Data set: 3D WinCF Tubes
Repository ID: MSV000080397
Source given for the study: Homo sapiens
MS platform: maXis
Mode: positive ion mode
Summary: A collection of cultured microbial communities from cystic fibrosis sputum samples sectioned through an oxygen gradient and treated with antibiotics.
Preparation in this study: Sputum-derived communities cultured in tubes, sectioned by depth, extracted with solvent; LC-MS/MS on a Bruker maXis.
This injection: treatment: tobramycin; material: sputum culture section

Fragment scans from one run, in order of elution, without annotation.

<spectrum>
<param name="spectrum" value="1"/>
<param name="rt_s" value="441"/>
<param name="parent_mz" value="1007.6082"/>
<mz_values>184.073 341.274 341.303 394.234 461.270 464.323 482.320 483.330 504.307 506.346 521.293 524.370 526.223 526.289 526.393 527.294 600.230 644.285</mz_values>
<intensity_values>13 8 7 7 7 7 17 9 19 7 7 39 8 100 7 36 7 8</intensity_values>
</spectrum>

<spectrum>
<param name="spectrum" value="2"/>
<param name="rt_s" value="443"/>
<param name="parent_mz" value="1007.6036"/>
<mz_values>104.104 184.075 274.086 385.049 493.232 504.304 524.259 524.370 525.374 526.288 526.383 527.384 531.205 546.345 601.433 712.418 780.561 808.576</mz_values>
<intensity_values>4 7 3 3 3 4 3 100 26 11 7 4 3 3 4 3 4 4</intensity_values>
</spectrum>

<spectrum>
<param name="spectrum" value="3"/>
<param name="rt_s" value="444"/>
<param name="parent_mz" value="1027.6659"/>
<mz_values>86.094 102.035 104.103 105.108 312.131 485.904 487.279 514.424 524.368 546.356 546.419 547.357 548.371 633.362 644.149 724.486 787.049 809.638</mz_values>
<intensity_values>9 10 26 12 12 10 20 10 24 100 10 33 15 12 9 11 11 10</intensity_values>
</spectrum>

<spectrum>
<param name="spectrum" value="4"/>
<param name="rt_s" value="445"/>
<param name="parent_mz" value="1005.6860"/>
<mz_values>104.106 184.074 341.307 350.732 398.072 457.704 504.301 506.358 524.371 525.375 526.383 546.357 546.415 547.362 548.356 562.328 664.108 782.557</mz_values>
<intensity_values>7 15 7 8 8 6 7 8 100 30 7 17 8 10 10 8 7 6</intensity_values>
</spectrum>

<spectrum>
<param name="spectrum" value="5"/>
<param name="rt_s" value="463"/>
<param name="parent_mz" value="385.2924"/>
<mz_values>81.068 110.066 124.998 135.118 136.049 165.089 175.071 179.031 181.048 233.230 248.071 271.718 297.281 324.248 324.327 325.329 337.177 385.293</mz_values>
<intensity_values>10 9 8 9 12 8 8 9 15 8 8 9 9 14 34 18 9 100</intensity_values>
</spectrum>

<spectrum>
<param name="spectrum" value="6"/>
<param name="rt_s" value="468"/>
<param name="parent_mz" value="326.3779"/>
<mz_values>65.891 107.079 136.927 138.088 142.011 161.060 182.194 184.206 185.073 186.221 187.123 187.221 241.792 242.148 268.044 274.009 326.381</mz_values>
<intensity_values>11 11 7 9 13 10 8 11 11 59 8 16 11 4 10 8 100</intensity_values>
</spectrum>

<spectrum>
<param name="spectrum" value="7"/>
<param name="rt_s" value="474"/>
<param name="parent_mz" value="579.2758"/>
<mz_values>119.080 189.954 205.136 228.266 233.072 290.208 323.241 405.279 438.212 439.342 450.844 501.391 519.300 520.313 536.196 576.345 576.383 579.275</mz_values>
<intensity_values>12 10 11 14 11 10 10 10 12 12 11 13 11 15 10 16 9 100</intensity_values>
</spectrum>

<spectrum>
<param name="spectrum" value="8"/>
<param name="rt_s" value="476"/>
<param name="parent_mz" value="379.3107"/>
<mz_values>125.000 143.082 149.006 176.061 182.082 183.086 186.102 196.096 202.121 231.128 251.154 263.155 312.331 319.304 329.974 364.030 372.326 379.311</mz_values>
<intensity_values>6 4 5 4 29 6 5 5 4 6 5 6 5 4 6 6 6 100</intensity_values>
</spectrum>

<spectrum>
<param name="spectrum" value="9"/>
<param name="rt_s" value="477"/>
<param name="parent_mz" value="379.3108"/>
<mz_values>80.944 152.050 169.074 182.084 183.090 185.079 190.157 195.093 196.096 210.112 211.113 251.152 265.171 317.230 320.161 344.218 363.128 379.312</mz_values>
<intensity_values>4 5 4 11 7 5 5 6 4 4 4 4 4 4 6 4 4 100</intensity_values>
</spectrum>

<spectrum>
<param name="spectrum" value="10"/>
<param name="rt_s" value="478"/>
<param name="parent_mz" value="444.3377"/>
<mz_values>93.068 98.054 118.922 128.954 159.083 162.948 184.070 226.088 261.135 262.276 264.043 265.220 285.027 290.130 320.158 397.743 405.371 444.339</mz_values>
<intensity_values>15 15 13 15 16 13 20 17 16 12 15 18 12 14 12 14 14 100</intensity_values>
</spectrum>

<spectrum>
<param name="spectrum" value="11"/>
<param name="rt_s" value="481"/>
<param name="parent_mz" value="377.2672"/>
<mz_values>90.061 93.070 96.080 128.064 143.083 155.015 166.122 175.145 179.079 182.084 199.106 213.087 217.131 245.146 264.266 281.220 295.160 338.167</mz_values>
<intensity_values>36 34 33 32 67 30 34 41 37 100 36 31 37 35 37 31 35 42</intensity_values>
</spectrum>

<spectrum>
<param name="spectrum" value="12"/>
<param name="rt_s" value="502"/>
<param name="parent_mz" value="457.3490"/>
<mz_values>95.087 109.098 146.055 169.030 176.059 201.051 202.087 232.135 261.128 262.124 266.143 267.182 291.717 337.220 350.300 379.316 436.371 457.351</mz_values>
<intensity_values>11 9 8 8 9 11 9 11 10 10 10 9 8 10 8 10 8 100</intensity_values>
</spectrum>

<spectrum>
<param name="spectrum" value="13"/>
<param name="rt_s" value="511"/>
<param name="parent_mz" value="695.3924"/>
<mz_values>121.102 184.073 235.089 247.198 254.112 291.126 308.259 314.129 321.201 332.032 334.245 352.167 360.248 375.143 379.330 551.414 693.602 695.393</mz_values>
<intensity_values>13 18 13 14 13 15 13 12 12 13 13 14 13 11 13 14 12 100</intensity_values>
</spectrum>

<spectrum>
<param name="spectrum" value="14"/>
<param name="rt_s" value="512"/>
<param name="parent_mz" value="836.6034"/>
<mz_values>90.081 184.073 185.076 185.101 186.079 302.299 419.357 577.517 578.531 579.531 650.518 678.469 679.463 719.500 780.547 782.565 801.575 836.594</mz_values>
<intensity_values>4 100 14 3 8 3 4 11 7 5 3 5 6 4 4 6 4 18</intensity_values>
</spectrum>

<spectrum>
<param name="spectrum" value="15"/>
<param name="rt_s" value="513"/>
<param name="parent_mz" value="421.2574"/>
<mz_values>97.062 98.972 99.041 107.053 122.066 127.109 133.097 142.947 153.055 154.057 171.136 203.052 241.054 264.271 279.137 309.135 405.315 421.256</mz_values>
<intensity_values>12 10 11 11 13 13 15 13 47 35 49 12 11 29 11 15 11 100</intensity_values>
</spectrum>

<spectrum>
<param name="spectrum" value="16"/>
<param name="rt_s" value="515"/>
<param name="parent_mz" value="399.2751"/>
<mz_values>82.973 97.058 105.067 107.046 124.997 125.059 135.038 141.094 152.892 153.054 154.058 161.128 184.073 285.225 311.296 362.281 384.106 399.271</mz_values>
<intensity_values>8 11 10 8 15 18 9 14 9 100 15 11 14 9 12 11 10 12</intensity_values>
</spectrum>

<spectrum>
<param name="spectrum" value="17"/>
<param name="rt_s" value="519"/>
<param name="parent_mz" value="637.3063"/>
<mz_values>80.047 117.093 157.091 163.016 198.120 242.281 250.141 337.022 393.086 447.290 510.101 525.184 526.180 526.188 581.242 581.293 582.243 637.303</mz_values>
<intensity_values>14 15 18 16 14 24 14 34 26 15 20 74 13 17 100 21 45 48</intensity_values>
</spectrum>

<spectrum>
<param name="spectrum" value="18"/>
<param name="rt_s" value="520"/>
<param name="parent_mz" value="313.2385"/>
<mz_values>91.048 99.041 100.047 109.028 127.037 127.067 165.066 168.042 216.128 227.154 254.144 256.132 279.111</mz_values>
<intensity_values>12 100 12 10 41 5 9 7 10 6 7 6 8</intensity_values>
</spectrum>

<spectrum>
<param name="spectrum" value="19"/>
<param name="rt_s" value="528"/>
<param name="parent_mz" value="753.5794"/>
<mz_values>86.091 146.982 147.983 153.034 184.071 185.071 188.161 226.154 345.210 363.288 505.321 570.519 573.489 613.556 694.515 697.483 698.477 751.617</mz_values>
<intensity_values>11 24 12 11 100 11 14 13 10 16 15 20 11 13 29 15 13 13</intensity_values>
</spectrum>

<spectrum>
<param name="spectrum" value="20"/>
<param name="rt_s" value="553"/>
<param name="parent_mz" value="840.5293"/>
<mz_values>146.977 184.072 185.073 577.512 578.515 579.542 580.533 655.567 723.492 754.845 778.604 779.465 781.589 782.561 783.569 784.664 837.493 838.561</mz_values>
<intensity_values>8 100 7 13 7 11 6 7 7 6 7 7 6 9 10 7 7 11</intensity_values>
</spectrum>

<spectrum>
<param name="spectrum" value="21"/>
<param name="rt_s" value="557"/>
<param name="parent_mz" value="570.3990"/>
<mz_values>172.182 177.090 179.116 187.073 205.087 206.088 207.097 234.150 240.268 251.092 257.153 269.100 293.166 371.398 381.231 400.169 407.249 477.366</mz_values>
<intensity_values>14 28 14 13 28 13 13 21 14 100 13 35 16 13 13 14 15 14</intensity_values>
</spectrum>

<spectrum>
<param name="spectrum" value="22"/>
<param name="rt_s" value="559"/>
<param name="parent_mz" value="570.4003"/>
<mz_values>107.083 128.059 143.089 177.093 187.072 189.091 205.085 206.093 211.042 223.100 233.082 234.085 251.091 269.103 308.143 334.310 348.272 411.461</mz_values>
<intensity_values>11 11 12 28 12 16 20 19 11 16 22 20 100 35 11 11 12 12</intensity_values>
</spectrum>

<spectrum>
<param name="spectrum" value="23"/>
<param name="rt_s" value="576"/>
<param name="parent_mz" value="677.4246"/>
<mz_values>161.095 233.078 279.089 297.095 495.267 505.278 506.274 533.426 551.320 566.303 607.388 608.383 617.402 618.402 663.454 674.467 675.448 677.422</mz_values>
<intensity_values>5 6 10 6 8 17 6 5 9 5 7 5 25 7 12 12 10 100</intensity_values>
</spectrum>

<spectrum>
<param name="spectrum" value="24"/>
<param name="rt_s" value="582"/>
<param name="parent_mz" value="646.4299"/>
<mz_values>205.083 216.138 223.098 234.149 264.272 265.106 278.143 280.159 283.117 414.263 474.281 535.308 585.392 586.409 587.399 643.449 644.415 646.429</mz_values>
<intensity_values>14 14 12 8 10 8 10 18 15 9 18 9 8 35 11 12 17 100</intensity_values>
</spectrum>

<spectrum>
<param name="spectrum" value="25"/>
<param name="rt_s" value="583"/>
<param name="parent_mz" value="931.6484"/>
<mz_values>109.099 148.085 171.070 184.072 305.985 319.674 339.284 408.977 474.362 477.321 478.325 479.389 605.589 757.431 762.500 782.562 929.564 929.758</mz_values>
<intensity_values>7 6 6 14 7 6 7 6 7 100 28 8 7 6 8 6 9 8</intensity_values>
</spectrum>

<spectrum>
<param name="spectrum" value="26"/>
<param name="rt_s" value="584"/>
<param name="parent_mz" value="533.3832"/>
<mz_values>147.131 170.943 195.100 202.164 217.169 218.156 251.123 252.126 272.207 282.278 311.117 318.169 340.288 530.495 531.401 531.440 531.482 533.382</mz_values>
<intensity_values>14 14 42 12 14 12 16 15 15 21 13 13 24 12 15 15 12 100</intensity_values>
</spectrum>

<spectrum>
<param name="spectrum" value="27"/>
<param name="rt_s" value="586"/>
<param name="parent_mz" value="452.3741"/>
<mz_values>93.068 109.076 121.097 122.106 125.057 136.111 150.088 164.103 189.013 228.124 237.889 301.141 302.143 382.331 390.792 413.268 413.326 414.278</mz_values>
<intensity_values>14 14 33 16 23 71 22 17 26 14 15 82 15 14 14 100 13 29</intensity_values>
</spectrum>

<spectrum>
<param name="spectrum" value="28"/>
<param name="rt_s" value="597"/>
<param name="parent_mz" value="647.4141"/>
<mz_values>101.067 149.121 181.093 199.106 216.794 257.887 263.128 264.276 281.140 299.148 300.129 340.287 430.272 467.387 475.267 588.403 645.468 647.413</mz_values>
<intensity_values>14 12 12 13 13 12 21 22 35 14 17 12 13 19 15 25 54 100</intensity_values>
</spectrum>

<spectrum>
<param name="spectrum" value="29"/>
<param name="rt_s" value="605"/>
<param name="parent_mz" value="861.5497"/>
<mz_values>415.176 416.179 471.238 472.242 527.303 528.303 563.225 581.236 582.242 583.370 619.292 620.298 637.299 675.354 693.361 731.417 859.546 861.546</mz_values>
<intensity_values>77 31 100 23 83 31 25 68 18 15 26 14 30 17 20 16 18 28</intensity_values>
</spectrum>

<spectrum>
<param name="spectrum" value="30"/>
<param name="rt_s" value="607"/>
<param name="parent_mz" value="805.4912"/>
<mz_values>86.100 146.981 184.073 307.269 352.112 415.176 471.238 472.244 527.301 528.311 529.312 563.224 564.230 581.241 661.550 675.343 733.428 749.507</mz_values>
<intensity_values>13 25 87 13 13 100 46 21 54 17 16 19 14 35 14 16 12 27</intensity_values>
</spectrum>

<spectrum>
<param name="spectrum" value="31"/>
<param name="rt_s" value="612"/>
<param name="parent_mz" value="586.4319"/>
<mz_values>83.043 118.991 137.058 153.958 163.077 165.053 167.069 177.049 177.088 193.047 193.122 211.061 213.074 229.073 251.107 256.106 449.360 584.612</mz_values>
<intensity_values>17 17 17 16 15 24 17 17 34 24 18 100 72 15 14 14 17 18</intensity_values>
</spectrum>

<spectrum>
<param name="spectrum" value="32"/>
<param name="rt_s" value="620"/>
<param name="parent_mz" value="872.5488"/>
<mz_values>124.083 184.071 308.168 390.192 391.189 395.172 432.208 447.256 451.254 605.393 667.478 690.636 791.580 792.572 812.525 868.599 870.616 872.551</mz_values>
<intensity_values>7 24 10 10 9 7 8 12 7 11 7 10 9 8 9 11 8 100</intensity_values>
</spectrum>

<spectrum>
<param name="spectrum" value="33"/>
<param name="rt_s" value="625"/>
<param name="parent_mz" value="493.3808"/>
<mz_values>181.045 253.039 255.118 256.008 331.221 336.809 365.172 382.102 405.327 406.333 421.221 433.322 434.327 451.331 452.340 454.328 472.360 493.375</mz_values>
<intensity_values>28 22 17 12 11 10 12 9 100 29 10 34 20 67 16 20 10 23</intensity_values>
</spectrum>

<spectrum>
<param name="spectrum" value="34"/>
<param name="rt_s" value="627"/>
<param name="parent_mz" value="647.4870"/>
<mz_values>81.032 149.091 152.082 175.114 181.050 253.096 255.150 262.251 349.237 391.240 405.207 419.254 428.271 491.371 517.312 535.319 560.390 645.474</mz_values>
<intensity_values>44 44 42 46 49 43 43 100 46 53 47 45 43 47 55 54 54 48</intensity_values>
</spectrum>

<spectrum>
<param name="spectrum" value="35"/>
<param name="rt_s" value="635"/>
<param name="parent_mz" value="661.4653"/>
<mz_values>130.092 136.156 161.098 181.227 195.109 204.138 264.276 280.121 352.850 396.238 405.218 489.355 490.368 521.386 542.498 550.449 659.513 661.463</mz_values>
<intensity_values>12 12 12 12 14 16 14 14 13 14 14 25 14 12 14 14 18 100</intensity_values>
</spectrum>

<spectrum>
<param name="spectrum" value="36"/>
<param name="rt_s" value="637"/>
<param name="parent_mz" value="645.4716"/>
<mz_values>95.088 132.099 153.054 181.055 207.072 209.091 211.052 235.060 262.252 313.266 314.291 333.201 389.228 517.327 535.317 580.567 643.432 645.472</mz_values>
<intensity_values>12 12 12 12 24 13 12 14 12 17 12 14 18 13 14 13 20 100</intensity_values>
</spectrum>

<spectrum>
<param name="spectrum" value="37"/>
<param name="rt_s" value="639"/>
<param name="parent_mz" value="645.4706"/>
<mz_values>133.081 145.079 152.138 163.071 191.071 195.104 205.105 225.070 229.144 235.062 253.069 316.250 323.293 385.181 389.214 588.555 642.833 645.475</mz_values>
<intensity_values>18 16 19 17 15 19 17 15 16 16 58 16 31 16 15 23 19 100</intensity_values>
</spectrum>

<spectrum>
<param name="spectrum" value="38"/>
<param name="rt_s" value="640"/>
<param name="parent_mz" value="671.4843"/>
<mz_values>117.095 159.116 178.125 199.173 259.204 283.281 299.314 333.205 335.224 339.293 341.329 392.244 396.266 397.344 636.639 668.586 669.440 671.487</mz_values>
<intensity_values>8 8 9 8 8 8 9 13 16 10 7 7 9 8 9 11 10 100</intensity_values>
</spectrum>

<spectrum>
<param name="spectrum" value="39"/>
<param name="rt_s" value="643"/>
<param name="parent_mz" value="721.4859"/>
<mz_values>81.073 184.073 185.078 249.074 253.064 265.078 429.279 441.377 560.540 577.515 578.519 605.557 606.561 607.353 661.466 662.458 719.468 721.486</mz_values>
<intensity_values>17 100 17 21 26 18 17 17 19 50 24 30 18 19 23 19 57 86</intensity_values>
</spectrum>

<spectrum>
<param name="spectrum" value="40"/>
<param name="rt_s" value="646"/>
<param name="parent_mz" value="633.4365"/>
<mz_values>132.987 173.104 254.207 254.721 264.271 303.053 334.311 354.379 392.205 404.759 465.413 494.425 521.306 522.311 598.454 612.334 631.426 633.434</mz_values>
<intensity_values>15 18 16 15 22 21 16 15 17 15 15 16 49 16 16 15 15 100</intensity_values>
</spectrum>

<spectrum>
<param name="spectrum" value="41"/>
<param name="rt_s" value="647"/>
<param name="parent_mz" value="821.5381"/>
<mz_values>184.073 210.075 266.108 283.123 305.104 323.113 379.181 577.526 606.607 647.375 655.490 733.697 817.567 818.566 819.523 819.578 819.589 821.533</mz_values>
<intensity_values>48 16 15 35 25 24 20 23 15 28 15 15 23 43 100 48 68 71</intensity_values>
</spectrum>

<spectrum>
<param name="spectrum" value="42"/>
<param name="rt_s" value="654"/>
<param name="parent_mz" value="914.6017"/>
<mz_values>124.082 181.048 205.054 233.179 261.109 305.981 324.119 325.086 351.108 352.119 407.179 408.188 418.176 425.186 782.574 911.643 912.743 914.595</mz_values>
<intensity_values>23 19 19 22 17 18 17 18 29 21 34 20 19 26 19 18 22 100</intensity_values>
</spectrum>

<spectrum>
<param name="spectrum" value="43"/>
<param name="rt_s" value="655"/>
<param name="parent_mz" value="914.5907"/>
<mz_values>206.097 287.091 306.106 333.097 352.104 360.179 369.123 378.194 379.183 398.211 420.200 474.258 493.279 525.279 635.380 748.509 836.630 914.604</mz_values>
<intensity_values>15 16 22 19 18 17 15 22 16 15 34 22 15 16 15 19 17 100</intensity_values>
</spectrum>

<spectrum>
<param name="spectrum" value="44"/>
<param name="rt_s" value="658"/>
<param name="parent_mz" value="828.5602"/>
<mz_values>82.940 101.070 184.075 239.093 258.143 260.167 286.173 298.031 334.166 353.178 355.075 464.317 477.368 770.541 825.588 825.652 825.760 828.553</mz_values>
<intensity_values>24 49 45 26 20 21 21 27 72 23 42 22 23 36 24 29 21 100</intensity_values>
</spectrum>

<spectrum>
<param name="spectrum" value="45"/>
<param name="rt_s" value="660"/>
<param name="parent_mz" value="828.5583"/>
<mz_values>184.078 277.113 295.113 296.117 300.077 306.175 334.162 352.174 355.069 375.168 467.210 470.775 770.555 770.600 783.406 824.575 825.580 828.560</mz_values>
<intensity_values>16 11 18 16 11 11 58 11 13 14 11 11 12 13 12 11 21 100</intensity_values>
</spectrum>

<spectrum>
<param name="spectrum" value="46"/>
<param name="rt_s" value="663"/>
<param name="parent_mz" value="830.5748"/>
<mz_values>124.086 184.076 277.109 295.116 335.165 352.173 355.068 407.242 650.552 658.422 689.631 716.424 768.553 770.559 773.519 773.557 828.564 830.575</mz_values>
<intensity_values>7 16 9 10 12 12 11 9 7 8 7 8 11 9 8 9 64 100</intensity_values>
</spectrum>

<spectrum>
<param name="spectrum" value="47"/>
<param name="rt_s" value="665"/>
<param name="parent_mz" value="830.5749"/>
<mz_values>184.071 215.143 255.178 260.103 277.102 281.097 295.120 296.127 332.151 334.162 335.167 340.195 355.072 355.134 374.162 762.488 828.560 830.576</mz_values>
<intensity_values>9 8 7 7 10 7 23 18 11 8 9 7 15 14 9 9 80 100</intensity_values>
</spectrum>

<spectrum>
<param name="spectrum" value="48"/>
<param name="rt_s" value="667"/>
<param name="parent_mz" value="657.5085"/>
<mz_values>199.084 206.892 223.157 227.010 227.202 254.071 289.173 295.184 337.277 456.005 457.411 477.328 516.393 588.541 639.487 653.456 655.489 657.509</mz_values>
<intensity_values>14 15 16 12 13 14 13 13 15 15 13 19 13 21 14 15 54 100</intensity_values>
</spectrum>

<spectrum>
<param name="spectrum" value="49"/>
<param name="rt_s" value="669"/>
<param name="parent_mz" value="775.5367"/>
<mz_values>101.070 120.966 131.082 139.089 164.009 176.151 184.039 184.071 185.076 186.084 326.094 395.063 649.460 659.613 772.517 773.538 773.621 775.532</mz_values>
<intensity_values>12 16 12 13 22 11 15 100 15 12 16 12 16 11 16 11 14 96</intensity_values>
</spectrum>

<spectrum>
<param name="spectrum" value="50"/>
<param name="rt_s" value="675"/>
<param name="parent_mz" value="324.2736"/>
<mz_values>87.977 99.010 112.015 112.029 126.038 132.040 132.985 138.053 168.078 169.087 209.116 210.126 243.130 267.124 270.138 271.119 278.146 324.273</mz_values>
<intensity_values>14 11 11 14 16 12 11 14 15 13 15 16 11 13 13 13 13 100</intensity_values>
</spectrum>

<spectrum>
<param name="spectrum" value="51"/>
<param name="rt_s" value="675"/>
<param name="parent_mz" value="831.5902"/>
<mz_values>101.069 165.127 184.076 187.080 195.148 202.175 221.083 247.089 295.116 296.125 355.073 369.337 649.517 697.472 719.463 828.545 829.567 831.588</mz_values>
<intensity_values>22 19 36 22 19 18 30 20 60 19 40 23 23 21 21 40 18 100</intensity_values>
</spectrum>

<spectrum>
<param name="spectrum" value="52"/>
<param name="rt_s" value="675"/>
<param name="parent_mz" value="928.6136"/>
<mz_values>146.982 362.156 372.208 391.197 404.819 506.677 551.341 607.641 655.495 661.458 671.970 675.525 783.555 789.517 847.615 869.615 876.480 928.615</mz_values>
<intensity_values>19 18 20 17 22 16 18 16 17 17 20 16 16 16 18 23 18 100</intensity_values>
</spectrum>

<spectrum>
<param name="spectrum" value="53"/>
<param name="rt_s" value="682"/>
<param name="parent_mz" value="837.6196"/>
<mz_values>115.088 254.151 295.115 300.161 318.167 328.155 329.150 346.165 347.169 364.177 365.177 366.180 420.016 476.301 477.298 670.428 833.620 835.529</mz_values>
<intensity_values>8 11 13 9 16 16 10 100 23 81 16 11 8 27 10 9 9 8</intensity_values>
</spectrum>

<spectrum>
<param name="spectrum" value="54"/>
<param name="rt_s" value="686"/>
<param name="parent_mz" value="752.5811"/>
<mz_values>164.006 184.075 228.141 251.085 256.132 269.099 274.145 275.150 302.138 303.141 320.149 321.153 338.162 339.162 432.274 644.410 689.513 696.518</mz_values>
<intensity_values>5 8 8 6 8 5 11 5 15 8 100 25 15 8 6 7 7 14</intensity_values>
</spectrum>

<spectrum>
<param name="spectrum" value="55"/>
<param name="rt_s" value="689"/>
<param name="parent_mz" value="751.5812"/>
<mz_values>164.010 251.087 256.135 274.147 275.145 292.151 302.138 303.141 320.150 321.154 338.163 339.159 450.283 688.510 689.529 748.529 749.525 749.543</mz_values>
<intensity_values>4 5 8 8 5 6 15 6 100 16 10 5 5 6 4 11 8 5</intensity_values>
</spectrum>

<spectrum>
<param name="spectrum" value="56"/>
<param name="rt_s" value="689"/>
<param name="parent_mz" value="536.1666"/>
<mz_values>147.067 149.041 150.040 167.054 168.056 239.095 262.251 281.052 282.281 283.046 299.060 299.304 300.062 326.968 341.017 344.981 415.046 417.041</mz_values>
<intensity_values>30 42 36 23 26 51 34 79 67 24 100 34 59 26 38 38 52 36</intensity_values>
</spectrum>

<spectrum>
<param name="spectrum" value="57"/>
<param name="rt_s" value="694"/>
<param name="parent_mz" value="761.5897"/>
<mz_values>86.092 87.053 101.066 157.084 184.020 184.073 185.077 256.141 345.169 535.353 577.519 643.099 650.459 757.540 758.549 759.596 759.649 761.587</mz_values>
<intensity_values>6 6 13 5 6 100 7 9 5 6 6 6 6 36 16 6 6 24</intensity_values>
</spectrum>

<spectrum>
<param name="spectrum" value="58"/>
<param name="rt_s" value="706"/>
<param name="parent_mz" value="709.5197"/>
<mz_values>87.042 123.089 123.108 124.086 253.116 362.191 474.336 482.258 483.097 530.375 575.428 576.412 577.511 706.529 706.617 707.183 707.483 707.528</mz_values>
<intensity_values>11 17 10 100 10 11 17 10 14 17 10 10 14 24 11 11 10 13</intensity_values>
</spectrum>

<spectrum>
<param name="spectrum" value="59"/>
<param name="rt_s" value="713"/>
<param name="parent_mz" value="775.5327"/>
<mz_values>179.147 184.072 185.070 235.096 285.103 308.082 341.158 381.160 663.392 677.720 732.489 770.572 771.616 772.568 772.612 773.582 773.623 775.534</mz_values>
<intensity_values>13 52 12 12 12 14 18 23 17 13 18 12 19 15 15 15 16 100</intensity_values>
</spectrum>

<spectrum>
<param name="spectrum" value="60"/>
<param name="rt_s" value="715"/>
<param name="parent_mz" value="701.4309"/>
<mz_values>184.068 228.145 232.157 286.007 312.057 335.221 418.377 439.191 512.258 531.223 573.838 631.484 634.518 645.369 646.368 647.371 649.924 699.534</mz_values>
<intensity_values>13 9 9 10 7 10 7 12 8 8 8 7 11 100 54 15 8 8</intensity_values>
</spectrum>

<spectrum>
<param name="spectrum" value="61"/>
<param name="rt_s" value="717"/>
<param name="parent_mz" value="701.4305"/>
<mz_values>97.096 177.108 184.072 228.152 306.252 339.283 341.006 437.368 499.405 624.402 633.494 645.370 646.103 646.369 646.452 647.370 650.471 699.640</mz_values>
<intensity_values>12 11 19 10 10 17 10 10 11 11 12 100 10 43 13 16 10 15</intensity_values>
</spectrum>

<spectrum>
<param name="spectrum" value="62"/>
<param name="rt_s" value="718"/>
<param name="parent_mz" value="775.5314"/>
<mz_values>101.068 139.000 146.978 184.072 221.084 265.071 267.085 278.148 285.098 286.100 307.087 544.179 665.425 771.604 771.703 772.775 773.623 775.532</mz_values>
<intensity_values>16 8 9 29 8 9 14 9 17 15 10 9 11 10 9 9 18 100</intensity_values>
</spectrum>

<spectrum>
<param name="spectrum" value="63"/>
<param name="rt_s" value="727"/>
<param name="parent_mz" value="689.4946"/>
<mz_values>192.034 197.074 211.055 242.284 249.111 253.101 289.995 299.124 317.212 354.135 422.314 447.310 515.439 577.374 686.547 686.669 687.549 689.498</mz_values>
<intensity_values>14 16 14 15 13 13 13 15 16 13 14 14 14 22 15 16 19 100</intensity_values>
</spectrum>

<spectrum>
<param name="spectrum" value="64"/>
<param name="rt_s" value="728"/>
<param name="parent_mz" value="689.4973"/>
<mz_values>82.940 84.077 132.122 184.066 190.020 211.040 218.145 226.955 241.059 277.038 347.022 488.285 577.371 578.368 579.390 580.379 685.442 689.494</mz_values>
<intensity_values>13 18 19 16 20 13 19 15 13 14 13 14 30 36 20 13 13 100</intensity_values>
</spectrum>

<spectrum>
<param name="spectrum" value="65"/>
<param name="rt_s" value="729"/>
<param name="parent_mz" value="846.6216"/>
<mz_values>88.044 104.008 148.063 164.007 226.952 243.089 264.182 298.104 350.940 399.000 512.172 733.485 782.555 788.509 791.562 843.610 844.620 846.633</mz_values>
<intensity_values>35 32 31 42 31 29 28 42 28 32 28 56 31 34 29 62 39 100</intensity_values>
</spectrum>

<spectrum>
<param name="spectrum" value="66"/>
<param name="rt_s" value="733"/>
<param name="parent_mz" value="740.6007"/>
<mz_values>99.078 115.107 149.054 174.057 177.052 195.064 213.078 216.919 221.043 239.055 240.058 257.064 258.099 335.197 369.190 536.010 603.538 737.694</mz_values>
<intensity_values>14 13 37 14 17 14 14 15 17 100 20 30 15 14 15 14 15 14</intensity_values>
</spectrum>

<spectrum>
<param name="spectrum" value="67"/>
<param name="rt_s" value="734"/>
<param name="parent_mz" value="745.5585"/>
<mz_values>86.090 146.976 184.072 222.041 239.055 319.201 520.609 602.124 603.531 604.537 605.550 606.556 633.445 634.439 684.497 691.518 743.299 745.557</mz_values>
<intensity_values>7 6 13 6 7 7 6 7 14 9 19 11 21 14 7 6 7 100</intensity_values>
</spectrum>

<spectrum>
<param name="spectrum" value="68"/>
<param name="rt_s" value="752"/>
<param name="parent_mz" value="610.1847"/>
<mz_values>147.064 149.045 167.054 221.085 239.095 266.999 281.051 285.011 286.011 299.063 300.062 355.070 356.073 357.067 400.986 415.038 418.995 489.054</mz_values>
<intensity_values>25 19 11 31 39 22 22 25 9 31 14 100 23 21 11 12 13 9</intensity_values>
</spectrum>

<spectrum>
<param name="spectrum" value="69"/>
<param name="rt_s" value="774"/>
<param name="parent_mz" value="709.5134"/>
<mz_values>184.077 298.028 323.162 333.343 349.942 439.208 495.264 496.268 497.273 551.327 552.336 607.392 608.396 609.396 663.452 664.458 665.452 666.462</mz_values>
<intensity_values>10 13 11 10 10 20 71 24 10 81 28 100 49 24 84 33 12 10</intensity_values>
</spectrum>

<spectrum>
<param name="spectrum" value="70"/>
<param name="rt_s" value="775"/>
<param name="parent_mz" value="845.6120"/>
<mz_values>85.041 143.106 179.127 185.124 251.101 272.105 279.085 297.097 298.101 366.222 601.526 672.428 776.495 785.574 842.637 843.654 844.053 845.615</mz_values>
<intensity_values>7 8 13 8 11 7 19 20 9 7 7 9 8 10 10 10 7 100</intensity_values>
</spectrum>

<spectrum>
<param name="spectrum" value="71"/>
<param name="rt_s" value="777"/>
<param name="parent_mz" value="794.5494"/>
<mz_values>86.093 129.103 130.095 130.156 132.100 136.084 495.265 495.340 496.270 497.293 551.330 552.331 607.394 608.395 611.458 663.458 664.459 792.557</mz_values>
<intensity_values>13 13 34 31 38 9 13 10 9 11 40 15 63 46 10 100 48 12</intensity_values>
</spectrum>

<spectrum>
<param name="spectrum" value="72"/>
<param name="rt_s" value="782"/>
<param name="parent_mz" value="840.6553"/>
<mz_values>133.088 176.117 177.132 178.130 179.119 197.239 233.082 279.087 279.153 280.086 281.103 297.097 298.097 409.220 410.223 521.344 723.494 782.565</mz_values>
<intensity_values>8 20 8 19 10 8 14 52 8 11 11 100 12 12 13 9 9 18</intensity_values>
</spectrum>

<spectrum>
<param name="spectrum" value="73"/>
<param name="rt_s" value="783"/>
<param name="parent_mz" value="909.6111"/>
<mz_values>53.924 99.080 124.083 133.076 221.100 231.167 247.168 249.160 250.160 251.142 277.224 356.074 369.122 413.180 687.440 741.242 783.577 840.535</mz_values>
<intensity_values>15 18 38 19 15 19 100 16 17 14 15 18 21 15 17 16 17 16</intensity_values>
</spectrum>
